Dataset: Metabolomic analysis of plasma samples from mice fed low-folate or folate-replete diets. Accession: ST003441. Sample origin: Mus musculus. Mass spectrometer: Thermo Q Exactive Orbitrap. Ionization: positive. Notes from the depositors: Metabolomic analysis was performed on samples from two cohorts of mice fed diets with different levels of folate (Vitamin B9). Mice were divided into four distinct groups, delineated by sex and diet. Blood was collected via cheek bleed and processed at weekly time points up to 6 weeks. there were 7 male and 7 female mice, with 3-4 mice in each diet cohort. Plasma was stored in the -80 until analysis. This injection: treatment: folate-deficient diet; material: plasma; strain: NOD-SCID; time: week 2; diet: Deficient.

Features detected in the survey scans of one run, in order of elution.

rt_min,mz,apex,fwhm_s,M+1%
1.53,574.483,2.5e5,6,-
1.53,575.503,2.3e5,5,-
1.53,570.422,2.0e5,7,-
1.55,764.520,8.9e5,15,-
1.55,643.467,8.5e5,9,89
1.55,614.447,8.1e5,8,72
1.55,782.085,7.8e5,7,-
1.55,634.539,5.2e5,17,-
1.55,760.052,5.0e5,10,-
1.55,878.568,4.4e5,12,-
1.55,128.118,3.8e5,5,-
1.55,632.523,3.4e5,9,-
1.55,603.535,3.3e5,9,-
1.55,789.073,3.3e5,6,-
1.55,431.383,2.7e5,9,-
1.55,98.373,2.3e5,6,-
1.57,674.286,7.7e5,8,-
1.57,491.374,5.8e5,9,44
1.57,731.031,5.6e5,8,128
1.57,654.331,4.8e5,9,-
1.57,811.104,4.5e5,9,-
1.57,840.124,4.3e5,7,-
1.57,868.643,3.8e5,8,-
1.57,565.761,3.7e5,7,-
1.57,658.292,3.3e5,10,-
1.57,546.750,3.0e5,9,-
1.57,103.955,2.4e5,92,-
1.57,206.104,2.0e5,7,-
1.59,92.508,9.3e5,14,-
1.59,87.061,7.4e5,26,-
1.59,766.535,7.2e5,10,58
1.59,430.380,5.4e5,22,-
1.59,84.060,4.2e5,16,-
1.59,92.507,3.2e5,8,-
1.59,84.731,2.8e5,9,-
1.59,86.838,2.3e5,7,-
1.59,92.284,2.2e5,7,-
1.59,87.621,1.8e5,6,-
1.61,89.728,7.2e5,17,-
1.61,792.551,6.3e5,13,-
1.61,92.620,5.3e5,8,-
1.61,794.567,4.7e5,21,-
1.61,741.525,3.2e5,12,-
1.61,758.021,2.8e5,6,-
1.63,856.581,8.7e5,13,50
1.63,312.326,7.2e5,11,-
1.63,858.597,6.7e5,16,-
1.63,189.641,4.4e5,20,-
1.63,556.405,4.3e5,10,-
1.63,742.538,3.7e5,14,-
1.63,86.726,2.7e5,10,-
1.63,90.288,2.0e5,13,-
1.65,818.604,1.0e6,20,48
1.65,770.566,8.8e5,18,-
1.65,89.953,8.8e5,17,-
1.65,92.844,8.5e5,11,-
1.65,828.551,7.4e5,15,75
1.65,765.524,7.0e5,10,-
1.65,84.506,4.6e5,21,-
1.65,87.285,4.1e5,22,-
1.65,371.101,3.8e5,14,-
1.65,223.064,3.5e5,16,-
1.65,610.539,3.3e5,15,-
1.65,89.952,3.2e5,15,-
1.65,759.121,3.1e5,6,-
1.65,89.839,3.0e5,14,-
1.65,195.641,2.3e5,14,-
1.65,78.174,2.2e5,8,-
1.67,87.397,7.9e5,9,-
1.67,92.731,4.5e5,15,-
1.67,86.727,4.3e5,13,-
1.67,748.524,4.1e5,17,-
1.67,198.185,3.6e5,5,-
1.67,429.372,3.5e5,15,-
1.67,791.620,3.3e5,15,-
1.69,860.613,1.0e6,14,57
1.69,758.510,8.1e5,13,-
1.69,321.242,7.9e5,20,-
1.69,561.535,6.9e5,13,-
1.69,746.604,6.4e5,22,-
1.69,754.536,5.3e5,20,-
1.69,758.476,5.1e5,14,-
1.69,303.232,4.7e5,21,-
1.69,859.601,4.5e5,15,-
1.69,98.984,4.2e5,34,-
1.69,339.289,3.3e5,10,-
1.70,746.568,9.6e5,22,-
1.70,795.607,7.6e5,16,73
1.70,299.258,7.5e5,15,-
1.70,90.290,7.5e5,13,-
1.70,744.587,7.5e5,22,47
1.70,740.521,6.0e5,18,-
1.70,311.179,5.9e5,7,-
1.70,820.618,5.7e5,15,-
1.70,778.536,5.1e5,15,-
1.70,771.570,5.0e5,16,-
1.70,782.472,4.2e5,15,-
1.70,92.620,4.0e5,13,-
1.70,87.622,3.8e5,28,-
1.70,87.623,3.7e5,11,-
1.70,90.289,3.2e5,16,-
1.70,466.175,2.7e5,8,-
1.72,392.254,6.9e5,13,-
1.72,421.317,6.8e5,18,-
1.72,790.574,5.8e5,17,-
1.72,245.226,5.7e5,14,-
1.72,369.351,5.1e5,29,-
1.72,824.613,5.1e5,20,69
1.72,117.070,4.8e5,10,-
1.72,793.592,4.8e5,16,-
1.72,251.000,3.8e5,6,-
1.72,337.273,3.6e5,22,-
1.72,795.571,3.3e5,14,-
1.74,299.139,7.5e5,10,-
1.74,768.551,7.3e5,17,-
1.74,267.172,6.6e5,10,-
1.74,297.242,6.1e5,11,-
1.74,305.247,5.5e5,14,-
1.74,799.601,5.4e5,16,-
1.74,731.605,4.5e5,18,-
1.74,742.573,4.1e5,15,-
1.74,346.168,3.9e5,8,-
1.74,90.401,3.5e5,20,-
1.74,355.284,3.3e5,14,-
1.76,278.248,9.8e5,15,-
1.76,453.368,7.6e5,14,-
1.76,636.555,7.0e5,20,-
1.76,277.216,5.6e5,13,-
1.76,387.193,5.5e5,7,-
1.76,596.416,5.4e5,17,-
1.76,287.237,4.7e5,20,-
1.76,284.294,4.3e5,15,-
1.76,179.143,3.3e5,8,-
1.76,797.621,2.9e5,11,-
1.78,315.174,8.1e5,14,-
1.78,329.005,7.5e5,17,-
1.78,281.247,5.1e5,11,-
1.78,573.374,4.8e5,10,-
1.78,118.065,4.1e5,13,-
1.78,296.258,4.0e5,16,-
1.78,271.227,3.8e5,7,-
1.78,736.575,3.6e5,18,-
1.78,87.734,2.2e5,11,-
1.80,254.248,9.6e5,13,-
1.80,171.138,8.8e5,22,-
1.80,566.322,8.2e5,23,-
1.80,327.008,8.0e5,14,-
1.80,503.297,7.7e5,18,-
1.80,189.149,5.7e5,14,-
1.80,163.148,4.4e5,13,-
1.80,233.102,4.1e5,7,-
1.80,84.731,3.4e5,10,-
1.82,702.561,8.9e5,24,-
1.82,536.371,7.3e5,21,-
1.82,544.297,7.1e5,21,-
1.82,694.421,4.3e5,9,-
1.82,524.686,4.0e5,7,-
1.82,747.572,3.7e5,23,-
1.82,236.222,3.2e5,13,-
1.84,572.371,9.9e5,20,-
1.84,524.412,9.5e5,22,-
1.84,522.396,9.5e5,21,-
1.84,801.618,8.6e5,18,-
1.84,163.075,7.7e5,11,-
1.84,104.105,6.7e5,22,-
1.84,249.185,5.0e5,10,-
1.84,166.063,4.9e5,22,-
1.84,84.619,4.0e5,17,-
1.84,478.331,4.0e5,9,-
1.86,811.666,8.2e5,18,-
1.86,97.101,7.2e5,7,-
1.86,347.290,7.0e5,16,-
1.86,80.049,6.8e5,13,-
1.86,509.342,6.1e5,13,-
1.86,496.627,6.0e5,23,-
1.86,520.646,5.5e5,21,-
1.86,104.107,5.1e5,24,-
1.86,598.431,5.1e5,15,-
1.86,211.169,5.0e5,17,-
1.86,480.344,4.3e5,20,-
1.86,86.095,3.3e5,21,-
1.86,151.112,2.8e5,14,-
1.88,253.143,1.0e6,8,-
1.88,424.342,8.4e5,17,-
1.88,508.376,6.9e5,24,-
1.88,539.390,6.4e5,14,-
1.88,427.361,6.2e5,14,-
1.90,992.675,8.9e5,16,-
1.90,192.138,4.6e5,10,-
1.90,503.331,4.4e5,15,-
1.90,214.180,4.3e5,14,-
1.90,71.072,4.3e5,25,-
1.90,365.301,3.4e5,15,-
1.90,524.052,3.2e5,13,-
1.90,158.118,3.2e5,8,-
1.90,130.587,2.8e5,23,-
1.90,135.080,2.5e5,8,-
1.91,478.324,1.0e6,6,-
1.91,184.069,6.2e5,15,-
1.91,181.086,5.8e5,10,-
